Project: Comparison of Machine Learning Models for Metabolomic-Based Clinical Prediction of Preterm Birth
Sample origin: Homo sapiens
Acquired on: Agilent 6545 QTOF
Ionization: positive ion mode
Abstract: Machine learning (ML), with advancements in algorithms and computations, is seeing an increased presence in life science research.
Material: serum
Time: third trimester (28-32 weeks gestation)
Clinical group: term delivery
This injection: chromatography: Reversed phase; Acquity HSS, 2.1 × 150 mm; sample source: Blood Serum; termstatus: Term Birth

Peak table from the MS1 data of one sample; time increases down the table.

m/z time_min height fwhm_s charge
238.104 3.30 2.1e3 5 -
256.115 3.30 1.1e3 6 -
258.169 3.31 3.6e3 3 1
250.104 3.31 1.4e3 5 -
191.092 3.31 3.6e3 3 -
156.113 3.32 5.6e3 3 1
173.080 3.32 2.3e3 4 -
222.111 3.32 1.1e3 14 -
199.058 3.33 3.3e3 7 -
152.070 3.33 8.0e2 5 -
179.085 3.33 7.4e2 4 -
255.083 3.34 1.8e3 9 -
136.111 3.34 7.4e2 10 -
582.298 3.34 1.8e3 4 1
277.116 3.34 1.3e3 5 -
254.099 3.35 4.0e3 4 -
182.079 3.35 2.4e3 7 -
269.119 3.35 2.1e3 10 -
271.114 3.36 3.9e3 10 1
127.075 3.36 3.6e3 4 -
542.292 3.36 2.8e3 3 1
323.156 3.36 1.9e3 12 1
145.086 3.36 9.6e2 4 -
207.060 3.36 4.9e3 3 1
191.029 3.36 1.1e3 4 -
167.996 3.36 9.0e2 4 -
139.073 3.36 8.3e2 3 -
115.075 3.36 8.2e2 4 -
378.198 3.36 7.5e2 3 -
247.048 3.37 1.8e3 4 -
432.208 3.37 1.6e3 4 1
351.151 3.37 1.3e3 6 -
273.093 3.37 9.7e2 5 -
267.130 3.37 8.0e2 4 -
367.148 3.37 5.1e3 6 1
334.172 3.37 2.3e3 3 -
170.081 3.37 9.5e2 3 -
243.183 3.38 4.3e3 3 2
237.073 3.38 2.6e3 4 1
275.085 3.38 1.8e3 3 -
367.182 3.38 1.7e3 4 1
202.108 3.38 1.5e3 3 -
485.356 3.38 1.3e3 4 -
254.138 3.38 1.1e3 9 -
196.094 3.38 9.1e2 10 -
425.187 3.38 8.2e2 3 -
169.047 3.38 7.5e2 4 -
241.068 3.38 2.7e3 5 1
184.097 3.38 2.4e3 3 -
395.177 3.38 1.2e3 4 -
464.235 3.38 9.2e2 4 -
219.073 3.38 8.4e2 4 -
163.034 3.39 2.2e3 4 -
349.138 3.39 7.6e2 7 -
321.142 3.39 1.8e3 3 -
189.123 3.39 1.5e3 3 -
249.156 3.39 1.3e3 3 -
298.095 3.39 1.0e3 3 -
260.149 3.39 7.4e2 5 -
223.107 3.40 4.7e3 3 -
316.161 3.40 7.4e2 6 -
293.146 3.41 4.3e3 6 1
139.051 3.41 3.4e3 3 -
323.100 3.41 2.1e3 3 -
120.080 3.41 1.1e3 5 -
256.175 3.42 1.8e3 3 -
87.028 3.42 1.7e3 3 -
73.064 3.42 1.6e3 3 -
223.143 3.42 1.5e3 3 -
89.059 3.42 1.4e3 3 -
145.016 3.42 1.1e3 3 -
133.051 3.42 8.1e2 4 -
569.291 3.43 1.4e3 4 1
107.541 3.43 1.0e3 3 -
166.084 3.43 4.5e3 4 1
219.053 3.43 3.0e3 3 -
111.043 3.43 1.8e3 3 -
173.018 3.43 1.3e3 4 -
126.091 3.43 7.4e2 4 -
167.002 3.44 1.5e3 3 -
117.102 3.44 3.1e3 3 -
144.101 3.44 1.9e3 2 -
271.078 3.44 7.7e2 5 -
247.114 3.45 3.1e3 9 1
295.157 3.45 1.8e3 4 2
241.154 3.45 7.7e2 4 -
542.293 3.46 3.1e3 3 1
200.128 3.46 2.4e3 3 -
346.173 3.46 9.6e2 2 -
693.365 3.46 9.0e2 3 -
249.061 3.46 2.8e3 4 -
478.250 3.46 2.0e3 5 1
221.169 3.46 9.5e2 4 -
420.208 3.46 7.9e2 5 -
390.198 3.47 4.8e3 4 1
130.065 3.47 4.5e3 4 1
142.065 3.47 3.0e3 4 -
589.307 3.47 1.7e3 2 1
289.048 3.47 1.5e3 4 -
228.083 3.47 1.3e3 3 -
270.096 3.47 1.3e3 5 -
297.091 3.47 9.7e2 3 -
122.025 3.47 8.5e2 5 -
447.132 3.47 8.4e2 3 -
409.186 3.47 5.9e3 2 1
143.072 3.47 4.9e3 4 -
117.057 3.47 3.5e3 4 -
394.232 3.47 3.1e3 5 1
160.075 3.47 2.5e3 4 -
195.063 3.47 2.4e3 4 -
115.054 3.47 2.3e3 4 -
91.054 3.47 2.2e3 3 -
379.182 3.47 2.2e3 4 1
302.146 3.47 2.0e3 3 -
243.044 3.47 8.3e2 4 -
238.106 3.48 1.5e3 10 -
431.225 3.48 4.0e3 3 -
266.099 3.48 8.3e2 4 -
194.117 3.48 8.3e2 6 -
531.277 3.48 7.8e2 6 -
506.245 3.49 3.8e3 8 -
301.125 3.49 3.7e3 5 1
515.281 3.49 1.2e3 3 -
323.157 3.49 1.1e3 5 -
181.095 3.49 8.6e2 3 -
200.089 3.50 3.1e3 4 -
464.235 3.50 2.8e3 3 1
346.180 3.50 2.0e3 3 -
321.149 3.50 1.4e3 8 -
178.133 3.50 8.7e2 5 -
317.119 3.50 7.6e2 5 -
289.124 3.50 6.0e3 4 1
315.140 3.50 3.8e3 10 -
208.099 3.50 1.2e3 2 -
114.091 3.51 1.5e3 4 -
269.099 3.52 4.2e3 11 -
172.052 3.52 2.7e3 3 -
209.137 3.52 1.7e3 3 -
332.131 3.52 1.5e3 3 -
299.111 3.52 8.4e2 10 -
372.188 3.52 4.6e3 15 1
259.114 3.52 3.0e3 9 1
197.128 3.52 1.5e3 7 -
262.104 3.52 1.0e3 4 -
174.050 3.52 9.9e2 3 -
283.114 3.53 1.5e3 11 -
293.090 3.53 8.0e2 4 -
240.122 3.53 2.8e3 5 -
189.123 3.53 1.9e3 3 -
237.159 3.53 1.4e3 4 -
255.133 3.53 9.4e2 4 -
124.046 3.53 7.9e2 5 -
445.240 3.54 4.5e3 7 1
233.063 3.54 2.3e3 4 -
178.084 3.54 1.7e3 14 -
173.107 3.54 1.1e3 3 -
258.107 3.54 1.0e3 6 -
210.110 3.54 1.5e3 5 -
102.091 3.54 1.3e3 3 -
281.112 3.54 1.3e3 3 -
199.156 3.54 1.2e3 3 -
251.136 3.54 8.5e2 6 -
153.091 3.54 8.5e2 7 -
115.075 3.55 1.1e3 4 -
319.162 3.55 3.0e3 10 1
507.248 3.55 7.9e2 9 -
404.213 3.56 2.6e3 7 1
167.067 3.56 2.3e3 4 -
337.172 3.56 1.4e3 5 -
432.209 3.57 2.2e3 6 -
331.135 3.57 8.6e2 13 -
105.525 3.57 3.5e3 4 -
131.036 3.57 1.6e3 4 -
291.135 3.57 1.3e3 7 -
261.138 3.58 5.1e3 3 -
299.145 3.58 3.5e3 4 1
153.052 3.58 3.5e3 4 -
113.059 3.58 3.3e3 4 -
305.096 3.58 2.0e3 2 -
545.292 3.58 1.8e3 5 1
448.240 3.58 1.2e3 5 1
327.078 3.58 1.2e3 3 -
582.297 3.58 1.1e3 3 1
261.064 3.58 1.1e3 4 -
210.043 3.58 1.1e3 4 -
95.049 3.58 8.1e2 4 -
251.174 3.58 6.0e3 3 1
542.293 3.58 5.3e3 2 -
126.091 3.58 1.6e3 4 -
543.288 3.58 1.5e3 3 1
150.044 3.58 1.4e3 2 -
96.520 3.58 1.2e3 5 -
240.158 3.58 1.2e3 4 -
193.046 3.58 9.7e2 4 -
226.015 3.58 8.4e2 4 -
151.033 3.59 3.2e3 4 -
103.590 3.59 1.1e3 3 -
195.149 3.59 7.5e2 3 -
221.078 3.59 5.6e3 8 -
148.112 3.59 2.3e3 4 1
